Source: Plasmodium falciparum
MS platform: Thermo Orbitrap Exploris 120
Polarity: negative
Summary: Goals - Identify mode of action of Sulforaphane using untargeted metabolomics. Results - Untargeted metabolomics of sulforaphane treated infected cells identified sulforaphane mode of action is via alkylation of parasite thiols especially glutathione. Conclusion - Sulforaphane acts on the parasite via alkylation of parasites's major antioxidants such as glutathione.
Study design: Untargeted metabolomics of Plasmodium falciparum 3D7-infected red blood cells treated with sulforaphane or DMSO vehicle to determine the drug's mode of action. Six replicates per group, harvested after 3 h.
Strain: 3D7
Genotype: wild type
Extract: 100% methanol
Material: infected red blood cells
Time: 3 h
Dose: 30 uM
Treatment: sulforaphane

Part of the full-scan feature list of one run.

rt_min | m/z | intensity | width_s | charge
6.10 | 325.156 | 1.6e5 | 23 | -
6.10 | 816.540 | 1.4e5 | 16 | -
6.10 | 769.559 | 1.3e5 | 15 | -
6.10 | 311.169 | 1.2e5 | 35 | -
6.10 | 777.578 | 1.2e5 | 9 | -
6.10 | 729.563 | 1.2e5 | 10 | -
6.10 | 871.590 | 1.1e5 | 9 | -
6.10 | 207.139 | 1.1e5 | 48 | -
6.10 | 878.696 | 1.0e5 | 9 | -
6.10 | 235.170 | 9.7e4 | 16 | -
6.10 | 719.533 | 9.5e4 | 16 | -
6.10 | 79.726 | 9.3e4 | 16 | -
6.10 | 840.541 | 9.0e4 | 5 | -
6.10 | 88.285 | 9.0e4 | 13 | -
6.10 | 779.580 | 8.5e4 | 13 | -
6.10 | 84.952 | 8.4e4 | 8 | -
6.10 | 887.686 | 8.3e4 | 19 | -
6.10 | 854.676 | 7.2e4 | 6 | -
6.12 | 701.513 | 6.1e5 | 16 | 1
6.12 | 735.530 | 5.6e5 | 8 | 1
6.12 | 792.537 | 4.5e5 | 14 | 1
6.12 | 808.514 | 4.0e5 | 47 | -
6.12 | 699.497 | 3.7e5 | 18 | 1
6.12 | 761.545 | 3.2e5 | 13 | -
6.12 | 749.547 | 2.9e5 | 9 | -
6.12 | 901.702 | 2.8e5 | 10 | 1
6.12 | 861.671 | 2.4e5 | 10 | 1
6.12 | 819.624 | 2.2e5 | 11 | 1
6.12 | 203.869 | 1.8e5 | 15 | -
6.12 | 241.156 | 1.8e5 | 7 | -
6.12 | 792.557 | 1.8e5 | 22 | -
6.12 | 267.109 | 1.6e5 | 26 | -
6.12 | 689.496 | 1.6e5 | 11 | -
6.12 | 728.597 | 1.6e5 | 12 | 1
6.12 | 883.534 | 1.5e5 | 15 | -
6.12 | 903.716 | 1.4e5 | 7 | -
6.12 | 292.192 | 1.4e5 | 36 | -
6.12 | 737.496 | 1.3e5 | 22 | -
6.12 | 307.166 | 1.3e5 | 42 | -
6.12 | 96.970 | 1.0e5 | 11 | -
6.12 | 697.482 | 1.0e5 | 8 | -
6.12 | 97.299 | 1.0e5 | 9 | -
6.12 | 832.607 | 9.2e4 | 6 | -
6.12 | 860.658 | 6.7e4 | 9 | -
6.12 | 90.060 | 6.6e4 | 43 | -
6.13 | 844.572 | 4.5e5 | 20 | -
6.13 | 82.616 | 4.4e5 | 8 | -
6.13 | 750.546 | 4.2e5 | 17 | -
6.13 | 137.024 | 3.9e5 | 5 | -
6.13 | 269.103 | 3.5e5 | 13 | -
6.13 | 327.181 | 3.3e5 | 27 | -
6.13 | 808.572 | 2.7e5 | 17 | -
6.13 | 194.119 | 2.6e5 | 7 | -
6.13 | 774.528 | 2.5e5 | 33 | -
6.13 | 860.611 | 2.4e5 | 8 | 1
6.13 | 82.729 | 2.0e5 | 23 | -
6.13 | 868.572 | 1.9e5 | 15 | -
6.13 | 200.088 | 1.8e5 | 5 | -
6.13 | 789.575 | 1.4e5 | 9 | -
6.13 | 272.187 | 1.3e5 | 6 | -
6.13 | 439.329 | 1.3e5 | 5 | -
6.13 | 763.512 | 1.2e5 | 10 | -
6.13 | 762.508 | 1.2e5 | 14 | -
6.15 | 185.576 | 6.5e5 | 4 | 2
6.15 | 771.568 | 5.7e5 | 7 | 1
6.15 | 386.183 | 3.6e5 | 8 | -
6.15 | 237.113 | 3.1e5 | 5 | -
6.15 | 81.170 | 2.7e5 | 8 | -
6.15 | 285.134 | 1.6e5 | 57 | -
6.15 | 632.370 | 1.5e5 | 9 | -
6.15 | 84.173 | 1.5e5 | 5 | -
6.15 | 392.761 | 1.1e5 | 20 | -
6.16 | 494.335 | 7.2e5 | 5 | -
6.16 | 717.485 | 5.5e5 | 8 | 1
6.16 | 248.080 | 3.4e5 | 5 | -
6.16 | 584.357 | 3.2e5 | 6 | -
6.16 | 732.521 | 3.0e5 | 7 | -
6.16 | 129.092 | 2.2e5 | 12 | -
6.18 | 503.353 | 7.2e5 | 5 | 1
6.18 | 418.251 | 6.9e5 | 3 | -
6.18 | 540.331 | 6.7e5 | 5 | -
6.18 | 199.098 | 6.6e5 | 4 | -
6.18 | 187.098 | 6.5e5 | 5 | -
6.18 | 226.158 | 6.1e5 | 4 | -
6.18 | 526.315 | 5.5e5 | 4 | -
6.18 | 571.289 | 5.4e5 | 3 | -
6.18 | 252.135 | 5.2e5 | 4 | -
6.18 | 254.104 | 5.2e5 | 5 | -
6.18 | 213.077 | 4.7e5 | 4 | -
6.18 | 189.113 | 4.7e5 | 5 | -
6.18 | 241.072 | 4.3e5 | 5 | -
6.18 | 476.278 | 3.7e5 | 4 | -
6.18 | 143.071 | 3.6e5 | 4 | -
6.18 | 171.103 | 3.5e5 | 7 | -
6.18 | 257.176 | 3.5e5 | 6 | -
6.18 | 663.427 | 3.5e5 | 5 | -
6.18 | 467.324 | 3.0e5 | 4 | -
6.18 | 440.313 | 2.9e5 | 4 | -
6.18 | 210.077 | 2.7e5 | 5 | -
6.18 | 531.384 | 2.6e5 | 4 | -
6.18 | 152.072 | 2.6e5 | 5 | -
6.18 | 183.103 | 2.6e5 | 3 | -
6.18 | 157.087 | 2.4e5 | 6 | -
6.18 | 302.197 | 2.4e5 | 4 | -
6.18 | 261.138 | 2.2e5 | 4 | -
6.18 | 313.239 | 2.2e5 | 5 | -
6.18 | 211.098 | 2.0e5 | 26 | -
6.18 | 568.362 | 2.0e5 | 5 | -
6.19 | 201.077 | 6.7e5 | 5 | -
6.19 | 316.657 | 6.2e5 | 3 | -
6.19 | 411.274 | 6.2e5 | 3 | -
6.19 | 226.108 | 6.0e5 | 4 | -
6.19 | 173.046 | 5.7e5 | 4 | -
6.19 | 231.087 | 5.3e5 | 5 | -
6.19 | 203.092 | 5.1e5 | 5 | -
6.19 | 134.047 | 4.2e5 | 3 | -
6.19 | 281.152 | 4.1e5 | 3 | -
6.19 | 224.166 | 4.1e5 | 4 | -
6.19 | 369.251 | 3.9e5 | 3 | -
6.19 | 217.108 | 3.8e5 | 6 | -
6.19 | 205.108 | 3.6e5 | 7 | -
6.19 | 157.051 | 3.3e5 | 6 | -
6.19 | 215.092 | 2.9e5 | 5 | -
6.19 | 688.331 | 2.9e5 | 5 | -
6.19 | 448.230 | 2.6e5 | 4 | -
6.19 | 129.056 | 2.5e5 | 6 | -
6.19 | 259.119 | 2.5e5 | 4 | -
6.19 | 175.098 | 2.4e5 | 5 | -
6.19 | 273.134 | 2.3e5 | 5 | -
6.19 | 435.252 | 2.2e5 | 4 | -
6.19 | 224.093 | 2.1e5 | 7 | -
6.19 | 233.103 | 2.0e5 | 4 | -
6.19 | 595.292 | 1.9e5 | 5 | -
6.19 | 134.090 | 1.8e5 | 4 | -
6.19 | 243.124 | 1.8e5 | 8 | -
6.19 | 257.103 | 1.5e5 | 5 | -
6.21 | 457.247 | 6.6e5 | 4 | -
6.21 | 121.041 | 6.0e5 | 4 | -
6.21 | 440.252 | 5.7e5 | 4 | -
6.21 | 201.124 | 5.4e5 | 4 | -
6.21 | 187.109 | 5.3e5 | 17 | -
6.21 | 470.254 | 5.0e5 | 3 | -
6.21 | 357.061 | 4.8e5 | 3 | -
6.21 | 370.235 | 4.7e5 | 4 | -
6.21 | 380.257 | 4.3e5 | 4 | -
6.21 | 577.328 | 3.7e5 | 4 | -
6.21 | 471.764 | 3.5e5 | 3 | -
6.21 | 660.279 | 3.3e5 | 3 | -
6.21 | 665.327 | 3.1e5 | 4 | -
6.21 | 170.082 | 3.0e5 | 3 | -
6.21 | 186.113 | 3.0e5 | 3 | -
6.21 | 95.025 | 3.0e5 | 3 | -
6.21 | 482.254 | 2.3e5 | 3 | -
6.21 | 147.066 | 2.2e5 | 4 | -
6.21 | 469.247 | 2.0e5 | 3 | -
6.21 | 185.045 | 2.0e5 | 3 | -
6.21 | 229.072 | 1.5e5 | 6 | -
6.22 | 514.673 | 4.3e5 | 4 | 2
6.22 | 603.343 | 2.4e5 | 6 | -
6.22 | 1030.353 | 1.6e5 | 4 | -
6.22 | 1004.338 | 1.5e5 | 5 | -
6.22 | 381.124 | 1.1e5 | 5 | -
6.24 | 85.029 | 1.9e5 | 14 | -
6.24 | 983.720 | 1.4e5 | 82 | 1
6.24 | 716.475 | 1.1e5 | 6 | -
6.24 | 1032.368 | 9.6e4 | 3 | -
6.26 | 955.689 | 6.3e5 | 79 | 1
6.26 | 969.705 | 3.6e5 | 82 | 1
6.26 | 834.587 | 1.3e5 | 30 | -
6.26 | 848.657 | 1.1e5 | 26 | 1
6.26 | 319.232 | 1.1e5 | 50 | -
6.26 | 726.581 | 8.2e4 | 11 | -
6.27 | 808.514 | 7.8e4 | 57 | -
6.29 | 732.522 | 1.0e5 | 71 | -
6.29 | 844.572 | 9.4e4 | 35 | -
6.29 | 768.555 | 7.6e4 | 35 | -
6.29 | 871.655 | 7.5e4 | 35 | -
6.29 | 191.083 | 7.3e4 | 10 | -
6.29 | 796.562 | 6.8e4 | 24 | -
6.30 | 111.000 | 1.1e5 | 72 | -
6.30 | 122.025 | 9.2e4 | 13 | -
6.32 | 75.010 | 2.1e5 | 8 | -
6.32 | 738.509 | 1.5e5 | 62 | -
6.32 | 865.573 | 1.0e5 | 55 | -
6.32 | 536.236 | 9.7e4 | 14 | -
6.32 | 792.538 | 8.3e4 | 27 | -
6.32 | 839.564 | 6.5e4 | 20 | -
6.33 | 586.328 | 7.5e4 | 11 | -
6.35 | 971.710 | 8.0e4 | 32 | -
6.35 | 877.693 | 7.8e4 | 40 | -
6.36 | 469.278 | 1.7e5 | 15 | 1
6.36 | 400.253 | 1.1e5 | 53 | -
6.36 | 767.544 | 9.0e4 | 68 | -
6.38 | 740.524 | 1.3e5 | 63 | -
6.38 | 639.445 | 1.1e5 | 15 | -
6.38 | 367.224 | 8.4e4 | 54 | -
6.39 | 293.196 | 1.0e5 | 75 | -
6.39 | 750.545 | 8.1e4 | 54 | -
6.41 | 823.589 | 9.6e4 | 31 | -
6.41 | 462.246 | 7.2e4 | 69 | -
